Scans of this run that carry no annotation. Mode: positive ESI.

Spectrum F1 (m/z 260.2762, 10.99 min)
| m/z | rel. int. |
|---|---|
| 64.0323 | 6 |
| 66.8942 | 5 |
| 77.0686 | 5 |
| 92.1021 | 5 |
| 103.1001 | 6 |
| 104.0947 | 10 |
| 118.1152 | 5 |
| 130.1218 | 5 |
| 133.1085 | 9 |
| 146.1232 | 38 |
| 147.1313 | 18 |
| 160.1130 | 5 |
| 162.1221 | 9 |
| 175.1387 | 100 |
| 175.1718 | 7 |
| 176.1463 | 11 |
| 176.1791 | 5 |
| 183.1643 | 5 |
| 184.1829 | 5 |
| 186.1341 | 12 |
| 187.1367 | 5 |
| 188.1524 | 15 |
| 189.1592 | 12 |
| 190.1537 | 5 |
| 232.2129 | 5 |
| 248.2422 | 5 |
| 258.2582 | 5 |
| 260.2764 | 79 |

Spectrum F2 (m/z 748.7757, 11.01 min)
| m/z | rel. int. |
|---|---|
| 84.0724 | 5 |
| 122.1352 | 4 |
| 195.0644 | 4 |
| 199.2014 | 4 |
| 211.1303 | 7 |
| 228.1644 | 8 |
| 233.2530 | 7 |
| 235.2371 | 4 |
| 255.2346 | 5 |
| 293.7995 | 4 |
| 327.2793 | 5 |
| 330.3329 | 5 |
| 340.3331 | 5 |
| 396.3925 | 4 |
| 470.4899 | 10 |
| 532.5610 | 4 |
| 554.5914 | 5 |
| 576.5805 | 8 |
| 577.5701 | 7 |
| 636.6190 | 8 |
| 637.6224 | 4 |
| 688.7314 | 38 |
| 689.7390 | 6 |
| 690.7498 | 4 |
| 744.7917 | 10 |
| 745.6443 | 5 |
| 746.7496 | 5 |
| 748.7773 | 100 |

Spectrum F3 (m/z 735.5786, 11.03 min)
| m/z | rel. int. |
|---|---|
| 142.9939 | 6 |
| 175.0552 | 6 |
| 184.0964 | 6 |
| 193.1065 | 11 |
| 221.1062 | 11 |
| 237.1034 | 10 |
| 238.1064 | 6 |
| 239.1134 | 52 |
| 240.1240 | 9 |
| 257.1300 | 13 |
| 277.1018 | 6 |
| 279.1134 | 10 |
| 353.1899 | 9 |
| 403.2782 | 6 |
| 561.3995 | 7 |
| 562.3885 | 8 |
| 563.3920 | 6 |
| 623.4631 | 16 |
| 624.4599 | 7 |
| 675.5618 | 9 |
| 676.5577 | 9 |
| 711.5606 | 6 |
| 731.6044 | 18 |
| 732.6055 | 10 |
| 733.5687 | 38 |
| 733.6211 | 11 |
| 734.0723 | 9 |
| 735.5788 | 100 |

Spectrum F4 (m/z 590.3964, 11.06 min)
| m/z | rel. int. |
|---|---|
| 144.0790 | 12 |
| 166.0959 | 10 |
| 175.1330 | 16 |
| 177.1126 | 9 |
| 182.1290 | 9 |
| 186.1210 | 11 |
| 199.1593 | 8 |
| 284.9668 | 8 |
| 296.1212 | 11 |
| 351.7118 | 8 |
| 387.2380 | 8 |
| 395.8169 | 8 |
| 401.8633 | 8 |
| 444.3517 | 8 |
| 454.7922 | 8 |
| 456.1668 | 8 |
| 459.7999 | 9 |
| 462.3226 | 8 |
| 474.2990 | 8 |
| 496.3214 | 9 |
| 505.3346 | 9 |
| 526.3326 | 9 |
| 528.9903 | 8 |
| 587.5500 | 100 |
| 588.4028 | 11 |
| 588.4841 | 11 |
| 588.5510 | 67 |
| 590.4016 | 18 |

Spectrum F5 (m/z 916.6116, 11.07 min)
| m/z | rel. int. |
|---|---|
| 136.0084 | 13 |
| 233.1683 | 9 |
| 311.1853 | 10 |
| 316.8427 | 9 |
| 324.1525 | 10 |
| 334.1969 | 15 |
| 346.9893 | 12 |
| 366.4056 | 12 |
| 381.1556 | 16 |
| 388.2440 | 11 |
| 396.8894 | 12 |
| 446.7687 | 12 |
| 479.3388 | 12 |
| 568.3591 | 15 |
| 688.3138 | 10 |
| 708.4658 | 9 |
| 747.5261 | 9 |
| 751.3950 | 10 |
| 854.5587 | 10 |
| 854.6284 | 9 |
| 854.6807 | 13 |
| 856.5764 | 11 |
| 856.6171 | 11 |
| 881.0157 | 9 |
| 912.6277 | 10 |
| 913.9119 | 9 |
| 914.6544 | 17 |
| 916.6118 | 100 |

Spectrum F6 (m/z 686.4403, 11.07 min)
| m/z | rel. int. |
|---|---|
| 87.0402 | 37 |
| 117.0956 | 55 |
| 183.1179 | 39 |
| 186.1296 | 38 |
| 215.1678 | 41 |
| 233.1755 | 74 |
| 286.2737 | 37 |
| 299.0601 | 45 |
| 300.9746 | 52 |
| 320.8610 | 40 |
| 339.2052 | 54 |
| 341.3358 | 41 |
| 344.7784 | 43 |
| 356.0677 | 42 |
| 371.7255 | 47 |
| 404.2579 | 41 |
| 418.2520 | 59 |
| 452.9583 | 39 |
| 467.2039 | 43 |
| 499.4174 | 44 |
| 526.9987 | 39 |
| 538.3633 | 39 |
| 543.3424 | 37 |
| 566.5739 | 42 |
| 683.4340 | 94 |
| 684.3802 | 54 |
| 684.4308 | 100 |
| 686.4432 | 70 |

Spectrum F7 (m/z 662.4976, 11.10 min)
| m/z | rel. int. |
|---|---|
| 80.9524 | 10 |
| 165.1011 | 10 |
| 214.0412 | 8 |
| 216.1404 | 12 |
| 242.9371 | 8 |
| 244.1625 | 11 |
| 254.2881 | 10 |
| 309.1972 | 9 |
| 320.1071 | 8 |
| 328.9848 | 8 |
| 336.1836 | 10 |
| 414.7944 | 8 |
| 417.4790 | 9 |
| 420.3091 | 14 |
| 420.3964 | 8 |
| 438.2473 | 8 |
| 446.7317 | 9 |
| 448.2988 | 12 |
| 451.2135 | 10 |
| 489.3172 | 10 |
| 530.2722 | 10 |
| 550.3703 | 40 |
| 551.3691 | 12 |
| 607.4040 | 10 |
| 619.1772 | 10 |
| 656.4505 | 11 |
| 659.3518 | 11 |
| 662.5000 | 100 |

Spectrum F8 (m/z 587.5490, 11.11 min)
| m/z | rel. int. |
|---|---|
| 107.0535 | 6 |
| 107.0843 | 8 |
| 117.0872 | 11 |
| 158.9649 | 8 |
| 176.0668 | 7 |
| 177.0944 | 6 |
| 197.1113 | 9 |
| 210.0465 | 6 |
| 221.1078 | 8 |
| 251.1607 | 7 |
| 254.2481 | 7 |
| 287.1932 | 8 |
| 291.1144 | 8 |
| 334.9902 | 6 |
| 399.2501 | 7 |
| 409.2059 | 7 |
| 419.2274 | 7 |
| 427.7898 | 7 |
| 435.9530 | 7 |
| 467.3036 | 9 |
| 471.3389 | 11 |
| 486.3549 | 8 |
| 522.9822 | 7 |
| 525.2943 | 7 |
| 546.3668 | 8 |
| 585.4053 | 16 |
| 585.4471 | 12 |
| 587.5493 | 100 |

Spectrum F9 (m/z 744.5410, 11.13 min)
| m/z | rel. int. |
|---|---|
| 175.1346 | 10 |
| 215.1461 | 7 |
| 226.8800 | 7 |
| 226.9563 | 15 |
| 236.1351 | 7 |
| 239.1014 | 8 |
| 241.1684 | 7 |
| 246.1581 | 8 |
| 290.1524 | 8 |
| 291.0369 | 8 |
| 308.1535 | 11 |
| 310.1482 | 9 |
| 320.1397 | 8 |
| 332.1552 | 7 |
| 495.2653 | 8 |
| 588.8746 | 8 |
| 627.4966 | 7 |
| 630.3945 | 12 |
| 632.4199 | 19 |
| 633.4164 | 10 |
| 682.5289 | 7 |
| 684.5195 | 8 |
| 685.5263 | 10 |
| 687.6384 | 8 |
| 703.4399 | 7 |
| 710.6341 | 8 |
| 742.5250 | 12 |
| 744.5412 | 100 |

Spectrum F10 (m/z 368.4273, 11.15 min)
| m/z | rel. int. |
|---|---|
| 108.9172 | 4 |
| 161.1335 | 4 |
| 175.0324 | 2 |
| 176.0715 | 6 |
| 183.1849 | 8 |
| 184.1858 | 3 |
| 188.0722 | 4 |
| 193.0943 | 3 |
| 199.0034 | 4 |
| 200.1998 | 2 |
| 239.7478 | 6 |
| 240.9683 | 4 |
| 243.1922 | 3 |
| 256.2628 | 3 |
| 265.0727 | 5 |
| 301.8288 | 2 |
| 324.3323 | 11 |
| 325.3297 | 4 |
| 328.1250 | 4 |
| 332.9390 | 3 |
| 349.3331 | 6 |
| 364.8569 | 2 |
| 365.6585 | 4 |
| 368.4281 | 100 |

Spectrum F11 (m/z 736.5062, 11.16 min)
| m/z | rel. int. |
|---|---|
| 175.1350 | 27 |
| 203.1131 | 27 |
| 222.0834 | 31 |
| 234.1511 | 28 |
| 237.0774 | 49 |
| 239.0935 | 100 |
| 247.8333 | 33 |
| 278.1438 | 29 |
| 279.0877 | 28 |
| 308.1532 | 67 |
| 309.1530 | 52 |
| 314.1328 | 36 |
| 389.2575 | 38 |
| 404.9680 | 28 |
| 497.2763 | 44 |
| 582.3718 | 28 |
| 623.3737 | 30 |
| 625.4281 | 49 |
| 698.2051 | 30 |
| 699.4319 | 32 |
| 732.5444 | 46 |
| 733.4841 | 49 |
| 733.5466 | 54 |
| 734.0011 | 31 |
| 734.4989 | 78 |
| 734.5356 | 31 |
| 734.5493 | 41 |
| 736.5056 | 94 |

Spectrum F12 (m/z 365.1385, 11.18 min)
| m/z | rel. int. |
|---|---|
| 90.9775 | 89 |
| 130.9861 | 79 |
| 157.0343 | 81 |
| 183.1838 | 78 |
| 193.9599 | 46 |
| 251.1365 | 67 |
| 326.8802 | 100 |
| 347.1653 | 73 |
| 349.3281 | 70 |
| 365.1379 | 92 |

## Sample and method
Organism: Escherichia coli
Acquired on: maXis
Preparation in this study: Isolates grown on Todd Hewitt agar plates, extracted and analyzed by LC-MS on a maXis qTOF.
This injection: medium: Todd Hewitt agar; material: clinical isolate from cystic fibrosis patient
Study: CF Strains Todd Hewitt Agar
Accession: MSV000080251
